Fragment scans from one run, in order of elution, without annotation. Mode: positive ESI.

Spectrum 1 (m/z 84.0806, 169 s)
(56.0497, 93)
(84.0807, 100)

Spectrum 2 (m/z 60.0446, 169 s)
(53.5031, 1)
(54.0056, 1)
(54.1283, 1)
(60.0446, 100)

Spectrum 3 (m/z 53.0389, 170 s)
(51.0232, 9)
(53.0388, 100)

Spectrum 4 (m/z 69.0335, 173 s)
(53.0025, 8)
(69.0335, 100)

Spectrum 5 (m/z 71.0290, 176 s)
(52.4019, 3)
(53.0025, 7)
(53.0388, 5)
(54.0341, 100)
(55.9346, 19)
(58.9980, 15)
(59.5213, 61)
(64.9360, 4)
(68.5264, 29)
(69.0271, 6)
(71.0290, 38)

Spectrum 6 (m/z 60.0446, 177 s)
(54.0058, 1)
(60.0446, 100)

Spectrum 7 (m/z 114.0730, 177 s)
(68.0495, 2)
(72.0807, 2)
(72.9370, 100)
(73.0467, 3)
(79.0541, 2)
(86.0711, 3)
(90.9475, 67)
(91.0572, 11)
(108.9581, 17)

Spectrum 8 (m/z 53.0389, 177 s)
(50.0154, 3)
(51.0232, 9)
(53.0389, 100)

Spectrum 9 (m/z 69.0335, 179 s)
(53.0025, 8)
(69.0335, 100)

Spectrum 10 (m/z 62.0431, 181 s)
(53.6481, 3)
(59.5213, 6)
(62.0432, 100)

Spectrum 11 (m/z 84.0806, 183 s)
(56.0497, 100)
(84.0807, 97)

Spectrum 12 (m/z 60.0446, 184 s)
(59.9304, 1)
(60.0446, 100)
(60.0527, 67)
(60.0809, 58)

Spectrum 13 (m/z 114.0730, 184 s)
(68.0495, 4)
(72.0807, 3)
(72.9370, 100)
(73.0467, 3)
(86.0599, 2)
(86.0711, 3)
(90.9475, 67)
(91.0572, 10)
(108.9581, 18)

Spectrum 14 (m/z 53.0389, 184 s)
(50.0155, 2)
(51.0233, 8)
(53.0388, 100)

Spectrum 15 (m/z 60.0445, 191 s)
(59.9305, 2)
(60.0446, 100)
(60.0527, 81)
(60.0809, 66)

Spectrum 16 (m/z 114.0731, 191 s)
(68.0495, 2)
(72.0808, 2)
(72.9370, 100)
(73.0467, 3)
(86.0598, 3)
(86.0711, 3)
(90.9475, 66)
(91.0571, 12)
(108.9581, 17)

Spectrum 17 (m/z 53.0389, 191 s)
(50.0154, 3)
(51.0232, 7)
(53.0389, 100)

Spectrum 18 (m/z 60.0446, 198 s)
(59.9304, 2)
(60.0446, 92)
(60.0527, 100)
(60.0810, 68)

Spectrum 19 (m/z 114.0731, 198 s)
(68.0495, 2)
(72.0807, 3)
(72.9370, 100)
(73.0467, 4)
(86.0599, 11)
(86.0710, 3)
(90.9475, 70)
(91.0572, 14)
(108.9581, 15)

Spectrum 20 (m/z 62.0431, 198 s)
(61.9794, 58)
(62.0321, 18)
(62.0369, 67)
(62.0432, 100)

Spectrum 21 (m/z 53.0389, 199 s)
(50.0155, 3)
(51.0232, 7)
(53.0389, 100)

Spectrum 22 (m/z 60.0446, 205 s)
(59.9303, 1)
(60.0446, 78)
(60.0527, 100)
(60.0809, 61)

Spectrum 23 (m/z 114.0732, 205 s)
(68.0495, 2)
(72.0807, 3)
(72.9371, 100)
(73.0467, 4)
(86.0599, 7)
(86.0710, 3)
(90.9475, 67)
(91.0572, 13)
(108.9582, 17)

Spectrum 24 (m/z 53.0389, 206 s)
(50.0154, 3)
(51.0232, 7)
(53.0389, 100)

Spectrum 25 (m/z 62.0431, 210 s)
(54.3836, 3)
(58.1980, 3)
(62.0432, 100)

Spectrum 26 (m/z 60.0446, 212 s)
(54.0059, 2)
(60.0446, 100)

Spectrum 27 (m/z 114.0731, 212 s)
(55.0181, 3)
(68.0494, 2)
(72.0443, 13)
(72.0808, 3)
(72.9370, 100)
(73.0467, 4)
(86.0598, 5)
(86.0711, 3)
(90.9475, 67)
(91.0572, 17)
(108.9581, 15)

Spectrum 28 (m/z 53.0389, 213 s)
(51.0233, 8)
(53.0389, 100)

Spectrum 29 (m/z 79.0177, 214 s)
(51.0233, 2)
(52.0311, 4)
(53.0025, 15)
(53.0389, 8)
(55.0180, 5)
(56.9650, 100)
(58.5046, 3)
(61.0398, 5)
(67.5098, 28)
(76.5150, 30)
(77.0386, 2)
(79.0211, 2)

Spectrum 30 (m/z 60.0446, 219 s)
(54.0058, 2)
(60.0446, 100)

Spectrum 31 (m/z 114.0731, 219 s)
(72.0443, 2)
(72.0808, 3)
(72.9370, 100)
(73.0467, 4)
(86.0713, 3)
(90.9475, 67)
(91.0572, 18)
(108.9582, 18)

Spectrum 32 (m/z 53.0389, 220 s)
(51.0233, 7)
(53.0389, 100)

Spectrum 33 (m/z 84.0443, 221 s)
(56.0497, 26)
(84.0443, 100)

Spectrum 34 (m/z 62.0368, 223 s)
(51.9483, 4)
(59.5215, 9)
(62.0368, 100)

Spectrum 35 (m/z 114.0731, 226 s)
(68.0495, 3)
(72.0808, 5)
(72.9370, 100)
(73.0467, 5)
(86.0710, 4)
(90.9475, 66)
(91.0572, 20)
(108.9581, 17)

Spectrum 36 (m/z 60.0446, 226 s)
(54.0058, 2)
(60.0446, 100)

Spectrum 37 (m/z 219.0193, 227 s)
(69.9924, 6)
(87.0188, 77)
(88.0028, 5)
(90.0185, 79)
(130.0246, 100)
(133.0243, 8)
(138.8453, 3)
(159.0035, 11)
(176.0296, 13)
(192.8945, 3)
(202.0092, 6)

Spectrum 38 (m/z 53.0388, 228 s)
(51.0232, 8)
(53.0389, 100)

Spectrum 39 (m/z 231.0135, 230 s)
(152.0314, 9)
(180.0266, 16)
(198.8133, 6)
(231.0140, 100)

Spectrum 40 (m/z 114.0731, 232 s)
(72.0808, 3)
(72.9371, 100)
(73.0467, 4)
(75.9947, 2)
(77.9918, 2)
(86.0712, 2)
(90.9475, 67)
(91.0572, 16)
(108.9582, 16)

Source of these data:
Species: Homo sapiens
Method: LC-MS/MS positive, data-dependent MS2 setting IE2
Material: plasma
Project: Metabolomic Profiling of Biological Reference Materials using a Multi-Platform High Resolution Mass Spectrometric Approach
